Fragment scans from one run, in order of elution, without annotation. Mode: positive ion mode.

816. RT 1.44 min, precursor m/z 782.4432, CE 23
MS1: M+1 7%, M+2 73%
Ion m/z	I(rel)
374.7346	0.256
430.6964	0.805
432.6935	1.000
434.6908	0.293
488.6555	0.385
490.6519	0.580
546.6148	0.295
548.6114	0.716
550.6068	0.302
606.5696	0.232

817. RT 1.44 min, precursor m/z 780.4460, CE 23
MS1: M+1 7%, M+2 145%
Ion m/z	I(rel)
372.7379	0.369
428.7009	0.333
430.6965	1.000
432.6936	0.526
488.6554	0.701
490.6522	0.398
546.6146	0.647
548.6107	0.525
604.5724	0.263
606.5712	0.292

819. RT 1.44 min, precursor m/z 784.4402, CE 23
Ion m/z	I(rel)
256.8208	0.315
374.7349	0.334
430.6967	0.448
432.6931	1.000
434.6905	0.694
490.6518	0.612
548.6101	0.498
550.6074	0.750
552.6046	0.239
608.5660	0.333

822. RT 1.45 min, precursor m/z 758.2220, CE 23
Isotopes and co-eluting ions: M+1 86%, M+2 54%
Ion m/z	I(rel)
221.0840	0.243
225.0430	0.135
239.0952	0.140
281.0508	0.304
299.0615	1.000
355.0697	0.461
359.0286	0.426
415.0366	0.470
429.0887	0.757
503.1076	0.658

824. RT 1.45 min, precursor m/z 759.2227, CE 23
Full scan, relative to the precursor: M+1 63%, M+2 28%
Ion m/z	I(rel)
281.0515	0.253
299.0615	1.000
300.0616	0.419
356.0700	0.284
415.0363	0.284
416.0370	0.360
429.0884	0.369
430.0894	0.533
503.1068	0.268
504.1070	0.471

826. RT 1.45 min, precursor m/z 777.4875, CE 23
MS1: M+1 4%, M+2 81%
Ion m/z	I(rel)
102.9122	0.342
403.7219	0.353
428.6994	0.827
430.6977	1.000
450.4300	0.342
486.6596	0.616
488.6550	0.920
546.6122	0.425
604.5728	0.639
628.2819	0.406

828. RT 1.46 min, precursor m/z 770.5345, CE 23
Ion m/z	I(rel)
82.9452	0.981
392.8486	1.000
421.7825	0.904
479.0223	0.894
526.8619	0.839

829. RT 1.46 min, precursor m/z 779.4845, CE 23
Ion m/z	I(rel)
254.8246	0.373
256.8212	0.266
372.7377	0.326
430.6954	1.000
432.6937	0.615
488.6544	0.872
490.6521	0.539
546.6141	0.399
548.6105	0.566
606.5705	0.268

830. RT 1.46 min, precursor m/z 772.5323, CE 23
Ion m/z	I(rel)
80.9478	0.759
82.9448	0.485
117.9889	0.473
146.1933	0.478
239.0947	0.678
295.1045	1.000
330.3156	0.483
366.7193	0.510
422.6810	0.628
601.7431	0.473

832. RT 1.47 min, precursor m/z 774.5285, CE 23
Ion m/z	I(rel)
82.9452	0.457
213.9455	0.440
337.6815	0.515
366.7229	0.770
422.6830	0.596
424.6799	1.000
426.6758	0.561
540.5950	0.612
542.5944	0.682

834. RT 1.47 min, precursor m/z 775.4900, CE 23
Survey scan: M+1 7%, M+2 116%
Ion m/z	I(rel)
89.9849	0.708
102.9031	0.519
129.1611	0.609
353.2996	0.537
381.1488	0.550
428.7003	1.000

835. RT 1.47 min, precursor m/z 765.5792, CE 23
Ion m/z	I(rel)
131.1714	1.000
157.9271	0.894
193.9001	0.977
236.8098	0.816
283.8984	0.906
427.7037	0.892

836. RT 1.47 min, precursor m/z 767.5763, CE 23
Ion m/z	I(rel)
81.4864	0.854
82.2539	0.659
88.4945	1.000
102.5344	0.644
196.5022	0.859
212.1056	0.865
274.3593	0.689
380.8832	0.805
468.3006	0.773

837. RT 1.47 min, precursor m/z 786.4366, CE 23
Ion m/z	I(rel)
256.8203	0.326
374.7344	0.340
376.7326	0.229
432.6936	0.870
434.6903	1.000
436.6881	0.448
490.6506	0.333
550.6074	0.585
552.6041	0.667
610.5638	0.357

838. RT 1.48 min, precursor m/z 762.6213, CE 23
Ion m/z	I(rel)
167.8188	0.519
202.0887	1.000
279.0739	0.554
301.0601	0.808
356.0721	0.638
432.0873	0.645
492.2683	0.589
505.1061	0.625

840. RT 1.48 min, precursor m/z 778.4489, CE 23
Ion m/z	I(rel)
254.8230	0.313
370.7406	0.318
372.7380	0.310
428.6998	0.928
430.6964	0.974
486.6588	0.535
488.6552	0.896
544.6182	0.372
546.6137	1.000
604.5721	0.441

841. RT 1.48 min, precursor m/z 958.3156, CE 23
Ion m/z	I(rel)
490.6521	0.367
548.6107	1.000
550.6064	0.680
606.5680	0.382
608.5672	0.470
664.5247	0.706
666.5246	0.915
668.5228	0.458
782.4435	0.414
784.4388	0.397

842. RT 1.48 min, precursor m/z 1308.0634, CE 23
Ion m/z	I(rel)
664.5285	0.043
666.5255	0.048
778.4459	0.123
780.4444	0.566
782.4419	1.000
784.4387	0.651
786.4352	0.105
956.3176	0.108
958.3159	0.119
960.3113	0.057

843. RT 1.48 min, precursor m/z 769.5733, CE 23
Ion m/z	I(rel)
80.9481	0.998
344.0334	0.875
352.3761	0.899
505.0783	0.851
521.1394	0.917
719.7841	1.000

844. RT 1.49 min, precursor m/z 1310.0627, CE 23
Ion m/z	I(rel)
666.5235	0.062
778.4495	0.069
780.4446	0.411
782.4419	1.000
784.4388	0.993
786.4366	0.486
788.4337	0.082
958.3129	0.192
960.3104	0.152
962.3113	0.056

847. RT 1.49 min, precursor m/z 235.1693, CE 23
Ion m/z	I(rel)
179.1056	0.010
235.1691	1.000

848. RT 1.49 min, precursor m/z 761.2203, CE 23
Ion m/z	I(rel)
299.0626	1.000
300.0637	0.576
301.0593	0.535
356.0704	0.431
361.0246	0.487
417.0333	0.437
430.0887	0.585
431.0858	0.673
432.0892	0.415
506.1071	0.766

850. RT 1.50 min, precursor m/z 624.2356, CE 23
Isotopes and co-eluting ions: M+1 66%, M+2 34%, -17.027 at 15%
Ion m/z	I(rel)
83.8925	0.357
109.0668	0.372
221.0843	0.605
222.2839	0.377
234.8614	0.388
265.1136	0.360
295.1033	1.000
369.1213	0.459

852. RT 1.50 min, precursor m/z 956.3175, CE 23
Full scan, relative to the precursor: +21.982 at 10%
Ion m/z	I(rel)
430.6973	0.319
488.6560	0.382
546.6114	0.681
548.6108	0.692
604.5724	0.341
606.5701	0.491
662.5302	0.475
664.5276	1.000
666.5233	0.626
782.4452	0.435

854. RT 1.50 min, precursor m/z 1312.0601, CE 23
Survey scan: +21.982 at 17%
Ion m/z	I(rel)
666.5223	0.062
668.5227	0.058
780.4443	0.212
782.4417	0.634
784.4388	1.000
786.4355	0.771
788.4337	0.289
958.3197	0.072
960.3101	0.157
962.3114	0.157

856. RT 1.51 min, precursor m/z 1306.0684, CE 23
Ion m/z	I(rel)
776.4512	0.066
778.4480	0.411
780.4445	1.000
782.4413	0.972
784.4391	0.332
786.4373	0.056
954.3183	0.121
956.3170	0.194
958.3166	0.118
1014.2770	0.059

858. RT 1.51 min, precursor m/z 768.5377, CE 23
Ion m/z	I(rel)
203.8810	1.000
204.9563	0.896
351.5088	0.872
584.7422	0.811

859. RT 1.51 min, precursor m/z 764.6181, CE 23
Ion m/z	I(rel)
94.8693	0.811
99.8926	1.000
369.1124	0.871
457.3945	0.987
563.5963	0.954
661.7556	0.878

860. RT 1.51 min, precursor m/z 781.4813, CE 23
Ion m/z	I(rel)
256.8215	0.375
372.7383	0.410
430.6972	0.845
432.6932	1.000
434.6897	0.456
488.6561	0.452
490.6534	0.685
546.6133	0.320
548.6111	0.863
550.6082	0.501

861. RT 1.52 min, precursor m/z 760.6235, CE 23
Ion m/z	I(rel)
281.0515	0.352
299.0619	1.000
300.0625	0.525
301.0583	0.612
359.0288	0.333
415.0374	0.332
417.0363	0.376
429.0883	0.326
431.0887	0.539
505.1053	0.695

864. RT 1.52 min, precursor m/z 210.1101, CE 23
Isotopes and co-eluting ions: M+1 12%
Ion m/z	I(rel)
48.0766	0.006
50.0674	0.006
88.8869	0.006
96.8705	0.007
136.0837	0.013
153.9550	0.007
210.1100	1.000

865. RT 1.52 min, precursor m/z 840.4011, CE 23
Ion m/z	I(rel)
256.8204	0.685
430.6961	0.784
432.6939	0.657
546.6143	0.946
548.6114	1.000
550.6085	0.608
606.5719	0.724
666.5235	0.712
780.4457	0.933
782.4425	0.737

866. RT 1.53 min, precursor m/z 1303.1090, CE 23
Ion m/z	I(rel)
191.0291	0.076
778.4498	0.412
780.4449	1.000
782.4417	0.969
784.4382	0.556
786.4384	0.174
788.4353	0.085
954.3229	0.100
956.3173	0.179
958.3141	0.160

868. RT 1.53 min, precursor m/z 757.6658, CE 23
Ion m/z	I(rel)
167.0559	0.126
221.0848	0.136
239.0948	0.204
281.0508	0.385
299.0616	1.000
355.0702	0.507
359.0284	0.405
415.0365	0.392
429.0884	0.731
503.1068	0.716

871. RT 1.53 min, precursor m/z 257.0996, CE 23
Ion m/z	I(rel)
80.9478	0.084
82.9449	0.032
96.8941	0.009
138.9067	0.019
140.9039	0.018
198.8622	0.025
198.9955	0.044
239.0894	0.010
243.0162	0.037
257.0995	1.000

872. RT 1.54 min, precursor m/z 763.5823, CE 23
Ion m/z	I(rel)
134.1731	0.769
421.1577	0.913
651.5390	1.000

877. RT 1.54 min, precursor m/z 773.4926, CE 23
Ion m/z	I(rel)
93.1105	0.631
99.9415	0.615
102.9033	0.639
187.8133	0.713
202.0886	1.000
247.2758	0.648
606.0869	0.811
631.7534	0.701
706.2531	0.803

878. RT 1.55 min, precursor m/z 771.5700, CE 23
Ion m/z	I(rel)
97.0796	0.921
286.0070	0.916
316.2891	0.986
654.4443	1.000

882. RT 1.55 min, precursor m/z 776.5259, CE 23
Ion m/z	I(rel)
191.0291	0.158
254.8239	0.097
312.7824	0.101
368.0629	0.102
370.7424	0.219
428.6997	1.000
486.6592	0.496
542.5947	0.102
544.6179	0.374
602.5745	0.191

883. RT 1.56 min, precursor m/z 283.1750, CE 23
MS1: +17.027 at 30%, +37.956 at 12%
Ion m/z	I(rel)
53.0802	0.295
134.0118	0.321
195.0992	0.595
265.1050	1.000

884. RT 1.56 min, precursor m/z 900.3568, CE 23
Ion m/z	I(rel)
191.0290	0.372
430.6959	0.433
432.6924	0.368
490.6526	0.585
535.2950	0.361
548.6107	1.000
550.6074	0.617
606.5718	0.425
608.5630	0.566
782.4387	0.373

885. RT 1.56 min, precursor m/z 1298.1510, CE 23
Ion m/z	I(rel)
682.6581	0.098
776.4493	0.151
778.4473	0.182
780.4454	0.647
782.4424	1.000
784.4407	0.596
786.4331	0.141
956.3209	0.171
958.3171	0.224
1193.6211	0.106

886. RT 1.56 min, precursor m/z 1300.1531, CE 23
Ion m/z	I(rel)
776.4508	0.414
778.4464	0.638
780.4429	0.573
782.4432	1.000
784.4398	0.996
786.4382	0.402
788.4385	0.148
954.3289	0.146
958.3181	0.146
960.3130	0.187

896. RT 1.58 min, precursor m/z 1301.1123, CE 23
Ion m/z	I(rel)
191.0292	0.185
215.0293	0.131
776.4510	0.138
778.4448	0.423
780.4426	1.000
782.4387	0.922
784.4427	0.470
786.4353	0.308
954.3234	0.162
956.3210	0.295

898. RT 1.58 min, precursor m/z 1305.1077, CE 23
Ion m/z	I(rel)
778.4483	0.339
780.4445	0.813
782.4412	1.000
784.4398	0.936
786.4364	0.226
788.4304	0.086
956.3185	0.139
958.3156	0.234
960.3104	0.128
1078.2266	0.074

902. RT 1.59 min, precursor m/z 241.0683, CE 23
Ion m/z	I(rel)
58.0651	0.019
152.8860	0.015
153.0895	0.019
162.1999	0.015
183.0267	0.025
223.0953	0.031
241.0682	1.000

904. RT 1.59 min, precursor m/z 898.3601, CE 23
Ion m/z	I(rel)
191.0294	0.765
372.7380	0.400
432.6945	0.633
488.6582	0.373
510.2635	0.322
546.6147	0.629
548.6107	1.000
550.6102	0.340
608.5653	0.360
780.4457	0.323

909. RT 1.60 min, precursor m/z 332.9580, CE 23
Ion m/z	I(rel)
56.9529	0.021
86.1075	0.017
123.1496	0.022
203.9783	0.020
224.1225	0.016
250.1674	0.016
276.9863	0.059
291.0018	0.117
318.9432	0.095
332.9581	1.000

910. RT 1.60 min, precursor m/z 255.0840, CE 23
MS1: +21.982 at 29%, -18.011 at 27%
Ion m/z	I(rel)
79.1036	0.015
80.9478	0.120
138.9065	0.043
196.9801	0.017
197.0421	0.025
237.0732	0.031
255.0839	1.000

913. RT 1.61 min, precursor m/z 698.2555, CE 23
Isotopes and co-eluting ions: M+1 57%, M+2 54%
Ion m/z	I(rel)
154.1511	0.243
220.7665	0.243
221.0844	0.416
239.0952	0.725
295.1034	1.000
299.0632	0.246
369.1218	0.489
506.0493	0.261
615.8446	0.242
674.5542	0.282

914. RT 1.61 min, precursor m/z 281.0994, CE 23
Ion m/z	I(rel)
73.8798	0.016
134.0237	0.018
220.9758	0.017
237.1093	0.028
281.0996	1.000

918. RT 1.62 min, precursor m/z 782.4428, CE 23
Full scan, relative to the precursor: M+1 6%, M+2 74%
Ion m/z	I(rel)
256.8205	0.289
372.7379	0.306
374.7348	0.312
430.6964	0.775
432.6936	1.000
488.6555	0.362
490.6520	0.708
546.6147	0.285
548.6100	0.767
550.6083	0.395

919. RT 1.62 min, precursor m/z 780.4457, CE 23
Ion m/z	I(rel)
372.7380	0.294
428.7000	0.330
430.6962	1.000
432.6936	0.497
488.6549	0.652
490.6519	0.533
546.6133	0.525
548.6104	0.669
604.5719	0.237
606.5691	0.279

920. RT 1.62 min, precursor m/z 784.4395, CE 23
Ion m/z	I(rel)
256.8205	0.328
374.7351	0.330
430.6969	0.506
432.6936	1.000
434.6903	0.678
490.6524	0.615
548.6109	0.433
550.6075	0.837
552.6043	0.280
608.5663	0.333

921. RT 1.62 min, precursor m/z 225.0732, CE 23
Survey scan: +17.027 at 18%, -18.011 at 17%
Ion m/z	I(rel)
59.0653	0.024
61.9167	0.023
78.9939	0.028
123.0805	0.054
167.0315	0.069
207.1015	0.050
212.2632	0.026
216.8307	0.026
225.0735	1.000

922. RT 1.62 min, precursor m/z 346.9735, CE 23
Ion m/z	I(rel)
81.9266	0.021
90.0517	0.024
184.1661	0.022
291.0017	0.036
292.7777	0.022
305.0150	0.027
332.9577	0.089
346.9736	1.000

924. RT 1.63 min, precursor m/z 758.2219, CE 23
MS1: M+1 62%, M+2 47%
Ion m/z	I(rel)
221.0846	0.127
239.0953	0.195
281.0511	0.281
299.0618	1.000
341.0185	0.119
355.0699	0.410
359.0287	0.443
415.0369	0.478
429.0881	0.551
503.1078	0.547

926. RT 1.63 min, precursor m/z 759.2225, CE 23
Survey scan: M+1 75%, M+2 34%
Ion m/z	I(rel)
281.0518	0.372
299.0618	1.000
300.0624	0.650
355.0709	0.448
359.0290	0.462
360.0278	0.355
415.0367	0.350
429.0893	0.431
430.0899	0.653
504.1083	0.883

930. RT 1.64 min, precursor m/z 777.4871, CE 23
Ion m/z	I(rel)
191.0295	0.353
312.7828	0.485
326.1651	0.385
428.7000	0.630
430.6974	1.000
486.6604	0.563
488.6559	0.595
546.6137	0.749
570.6485	0.355
575.1331	0.361

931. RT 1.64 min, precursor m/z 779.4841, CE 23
Ion m/z	I(rel)
191.0293	0.385
256.8218	0.344
428.7026	0.321
430.6970	1.000
432.6939	0.577
488.6556	0.470
490.6526	0.710
546.6141	0.444
548.6102	0.577
606.5674	0.290

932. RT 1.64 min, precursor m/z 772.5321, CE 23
Ion m/z	I(rel)
140.8795	0.398
191.0291	1.000
221.0845	0.765
267.1921	0.495
274.7697	0.448
295.1035	0.869
306.9477	0.573
549.8570	0.427
560.2670	0.396

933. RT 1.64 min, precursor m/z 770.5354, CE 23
Ion m/z	I(rel)
93.0387	0.695
191.0287	1.000
243.1859	0.745
273.1728	0.764
356.8368	0.841
357.1837	0.751
478.5186	0.865

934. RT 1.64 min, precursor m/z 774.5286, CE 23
Ion m/z	I(rel)
105.9327	0.286
191.0297	1.000
295.1020	0.362
654.2512	0.320
658.5325	0.372

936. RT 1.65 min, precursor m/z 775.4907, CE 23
Ion m/z	I(rel)
106.0967	0.493
191.0294	1.000
252.1096	0.460
346.3810	0.509
375.1464	0.423
486.6604	0.488
729.3967	0.460
772.8905	0.500

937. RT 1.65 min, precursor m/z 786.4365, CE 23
Ion m/z	I(rel)
316.7765	0.199
374.7362	0.221
432.6937	0.693
434.6902	1.000
436.6878	0.278
490.6524	0.338
492.6502	0.571
550.6073	0.497
552.6036	0.494
610.5629	0.290

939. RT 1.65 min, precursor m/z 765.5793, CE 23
Ion m/z	I(rel)
191.0295	1.000
249.7910	0.659
342.8640	0.658
394.8530	0.616
458.5191	0.745
465.4887	0.755
485.5947	0.688
657.1470	0.637

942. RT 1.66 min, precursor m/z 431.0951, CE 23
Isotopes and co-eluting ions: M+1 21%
Ion m/z	I(rel)
80.9478	0.049
82.9449	0.014
196.8658	0.020
198.8625	0.026
254.8241	0.019
256.8208	0.030
273.0923	0.014
274.0992	0.131
361.0274	0.024
431.0943	1.000

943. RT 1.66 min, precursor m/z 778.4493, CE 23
Ion m/z	I(rel)
254.8245	0.273
370.7415	0.222
372.7391	0.272
428.7000	0.854
430.6965	0.864
486.6588	0.583
488.6557	0.796
544.6171	0.459
546.6132	1.000
604.5726	0.482

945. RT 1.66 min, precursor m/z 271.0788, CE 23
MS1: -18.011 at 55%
Ion m/z	I(rel)
206.0372	0.022
213.0111	0.063
243.0157	0.040
257.0313	0.135
271.0788	1.000

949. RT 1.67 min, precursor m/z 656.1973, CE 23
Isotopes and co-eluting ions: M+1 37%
Ion m/z	I(rel)
191.0292	1.000
216.8090	0.297
424.6853	0.394
573.8122	0.370

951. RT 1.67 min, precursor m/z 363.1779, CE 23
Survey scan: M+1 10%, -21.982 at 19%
Ion m/z	I(rel)
83.9970	0.011
89.9324	0.014
92.0680	0.012
363.1784	1.000

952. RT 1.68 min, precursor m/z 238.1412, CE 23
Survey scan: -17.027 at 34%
Ion m/z	I(rel)
83.9651	0.014
130.0257	0.013
194.0539	0.016
238.1413	1.000

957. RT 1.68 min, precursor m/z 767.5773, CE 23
Ion m/z	I(rel)
85.0641	1.000
191.0294	0.958
305.9685	0.828
420.0504	0.899
434.1058	0.845
455.3293	0.837
600.7158	0.902

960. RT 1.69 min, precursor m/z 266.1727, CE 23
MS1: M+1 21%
Ion m/z	I(rel)
88.9372	0.008
107.0117	0.007
107.0489	0.009
221.8515	0.007
237.9606	0.008
266.1726	1.000

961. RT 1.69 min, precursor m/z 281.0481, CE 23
Ion m/z	I(rel)
72.0461	0.184
203.2250	0.170
237.1092	0.309
263.0895	0.344
281.0493	1.000

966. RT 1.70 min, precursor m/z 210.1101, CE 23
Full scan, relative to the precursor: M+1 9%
Ion m/z	I(rel)
210.0799	0.034
210.1099	1.000
210.1851	0.012

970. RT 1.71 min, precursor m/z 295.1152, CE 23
Ion m/z	I(rel)
59.0859	0.016
63.0525	0.014
87.0386	0.013
88.9016	0.013
118.9396	0.015
135.1066	0.014
277.1037	0.028
283.6920	0.015
295.1151	1.000

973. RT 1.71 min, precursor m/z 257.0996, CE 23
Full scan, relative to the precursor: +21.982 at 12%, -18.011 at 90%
Ion m/z	I(rel)
80.9478	0.045
82.9449	0.013
96.9419	0.009
138.9063	0.011
140.9035	0.011
198.8622	0.011
198.9951	0.045
229.0018	0.012
243.0158	0.092
257.0995	1.000

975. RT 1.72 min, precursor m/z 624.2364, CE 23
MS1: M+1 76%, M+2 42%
Ion m/z	I(rel)
122.0973	0.721
184.0742	0.805
239.0955	1.000
245.0850	0.679
281.9139	0.712
295.1032	0.793
369.1220	0.796
477.5580	0.741
552.2240	0.660
577.9085	0.877

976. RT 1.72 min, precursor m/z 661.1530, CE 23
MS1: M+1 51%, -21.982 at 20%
Ion m/z	I(rel)
191.0292	0.047
196.8657	0.033
215.0317	0.033
237.0757	0.063
307.3504	0.024
312.7831	0.024
429.1210	0.029
487.3612	0.021
643.1202	0.024
661.1523	1.000

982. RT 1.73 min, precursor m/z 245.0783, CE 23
Ion m/z	I(rel)
171.0052	0.065
184.9795	0.039
199.0087	0.025
201.0248	0.115
213.0245	0.091
215.0400	0.096
227.0399	0.040
231.0351	1.000
232.9604	0.024
245.0783	0.580

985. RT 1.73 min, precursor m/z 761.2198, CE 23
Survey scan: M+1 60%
Ion m/z	I(rel)
299.0621	0.958
300.0630	0.852
301.0601	0.763
361.0270	0.462
431.0870	0.789
432.0878	0.578
503.1051	0.536
504.1065	0.510
505.1077	0.703
506.1058	1.000

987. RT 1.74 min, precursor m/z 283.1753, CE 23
Ion m/z	I(rel)
80.9477	0.334
89.0596	0.323
195.0992	0.346
209.7708	0.277
223.0946	0.435
265.1051	1.000

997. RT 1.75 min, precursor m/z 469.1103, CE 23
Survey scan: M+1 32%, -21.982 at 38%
Ion m/z	I(rel)
90.1049	0.018
174.1251	0.017
237.0759	0.029
469.1100	1.000

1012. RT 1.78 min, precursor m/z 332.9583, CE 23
Ion m/z	I(rel)
177.0382	0.014
252.9650	0.013
273.1099	0.018
276.9860	0.170
291.0016	0.280
294.9968	0.020
309.0118	0.035
318.9425	0.070
332.9580	1.000

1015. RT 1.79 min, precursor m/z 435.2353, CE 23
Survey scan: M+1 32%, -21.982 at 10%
Ion m/z	I(rel)
130.0221	0.007
134.8342	0.007
185.8223	0.007
185.9440	0.007
258.8180	0.010
267.0596	0.008
435.2350	1.000

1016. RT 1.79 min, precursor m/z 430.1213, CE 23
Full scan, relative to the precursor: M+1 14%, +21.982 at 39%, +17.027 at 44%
Ion m/z	I(rel)
80.9478	0.014
193.0494	0.006
198.8623	0.006
256.8203	0.007
360.0278	0.017
385.0914	0.012
386.0633	0.007
386.0951	0.111
412.2410	0.006
430.1213	1.000

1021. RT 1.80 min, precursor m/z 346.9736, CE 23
Ion m/z	I(rel)
54.9739	0.025
72.0362	0.021
260.9909	0.024
291.0017	0.256
304.8515	0.022
305.0175	0.356
309.0128	0.039
325.1816	0.021
332.9575	0.109
346.9734	1.000

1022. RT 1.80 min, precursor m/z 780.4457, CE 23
Ion m/z	I(rel)
254.8237	0.320
372.7365	0.316
428.6997	0.296
430.6963	1.000
432.6941	0.622
488.6552	0.817
490.6516	0.617
546.6138	0.646
548.6114	0.725
606.5699	0.289

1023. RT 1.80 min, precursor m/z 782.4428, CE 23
Ion m/z	I(rel)
256.8200	0.315
372.7376	0.330
430.6973	0.826
432.6934	1.000
488.6555	0.472
490.6517	0.800
492.6502	0.416
548.6107	0.815
550.6075	0.501
606.5692	0.367

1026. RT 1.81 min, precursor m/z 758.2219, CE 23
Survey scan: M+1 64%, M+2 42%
Ion m/z	I(rel)
167.0558	0.144
221.0844	0.130
239.0947	0.198
281.0515	0.256
299.0616	1.000
355.0699	0.439
359.0292	0.358
415.0367	0.491
429.0883	0.770
503.1070	0.667

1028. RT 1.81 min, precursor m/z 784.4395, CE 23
Ion m/z	I(rel)
374.7346	0.374
430.6975	0.355
432.6939	1.000
434.6911	0.692
488.6552	0.303
490.6519	0.580
548.6117	0.476
550.6074	0.657
552.6046	0.290
608.5667	0.344

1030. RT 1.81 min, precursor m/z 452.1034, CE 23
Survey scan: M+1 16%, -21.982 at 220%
Ion m/z	I(rel)
103.9826	0.009
165.1151	0.009
183.0628	0.026
184.0659	0.012
214.0819	0.012
215.0848	0.007
418.2326	0.023
419.2358	0.059
428.3614	0.008
452.1029	1.000

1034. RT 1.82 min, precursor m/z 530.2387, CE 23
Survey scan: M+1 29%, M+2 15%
Ion m/z	I(rel)
102.1277	0.140
112.8719	0.095
122.9663	0.100
202.0655	0.181
272.1574	0.126
355.8927	0.120
473.0745	0.108
498.9335	1.000

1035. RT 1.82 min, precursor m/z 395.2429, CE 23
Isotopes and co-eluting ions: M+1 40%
Ion m/z	I(rel)
191.0292	0.047
201.0857	0.032
221.1165	0.058
264.2008	0.031
271.0717	0.033
309.1174	0.041
320.9396	0.050
377.2339	0.059
395.2425	1.000

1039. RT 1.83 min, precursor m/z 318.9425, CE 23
Ion m/z	I(rel)
260.9909	0.011
262.9699	0.019
275.0070	0.170
276.9864	0.055
287.0064	0.055
291.0020	0.046
293.0178	0.016
304.9270	0.025
305.0174	1.000
318.9424	0.425

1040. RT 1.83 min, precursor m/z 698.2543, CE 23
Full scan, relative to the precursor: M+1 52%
Ion m/z	I(rel)
94.0267	0.243
181.1126	0.244
213.1974	0.242
221.0847	0.376
239.0951	0.364
295.1026	1.000
337.0849	0.262
349.1215	0.395
369.1224	0.721
387.8871	0.234

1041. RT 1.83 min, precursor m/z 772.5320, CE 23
Ion m/z	I(rel)
83.9397	0.457
168.8032	0.454
180.7826	0.489
184.8935	0.486
187.8664	0.492
191.0295	0.992
231.2410	0.453
239.0949	0.863
295.1034	1.000
369.1224	0.591

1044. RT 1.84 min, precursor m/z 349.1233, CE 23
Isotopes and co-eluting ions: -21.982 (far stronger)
Ion m/z	I(rel)
62.9817	0.072
158.9666	0.026
189.0498	0.459
202.0657	0.041
231.0609	0.037
233.0393	0.117
289.1023	0.367
293.0013	0.042
307.0153	0.040
349.1234	1.000

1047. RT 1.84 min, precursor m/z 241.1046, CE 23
Ion m/z	I(rel)
58.0651	0.074
123.1164	0.031
166.0602	0.062
183.0263	0.039
187.0634	0.029
223.0955	0.049
223.1332	0.035
227.0213	0.033
229.9686	0.030
241.1048	1.000

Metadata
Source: Homo sapiens
Mass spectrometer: Thermo Orbitrap Exploris 240
Strain: HFF-hTERT fibroblasts
Material: cultured fibroblast cells
Treatment: mock infection
Time: 24 hours post infection
Run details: infection status: Uninfected
Project: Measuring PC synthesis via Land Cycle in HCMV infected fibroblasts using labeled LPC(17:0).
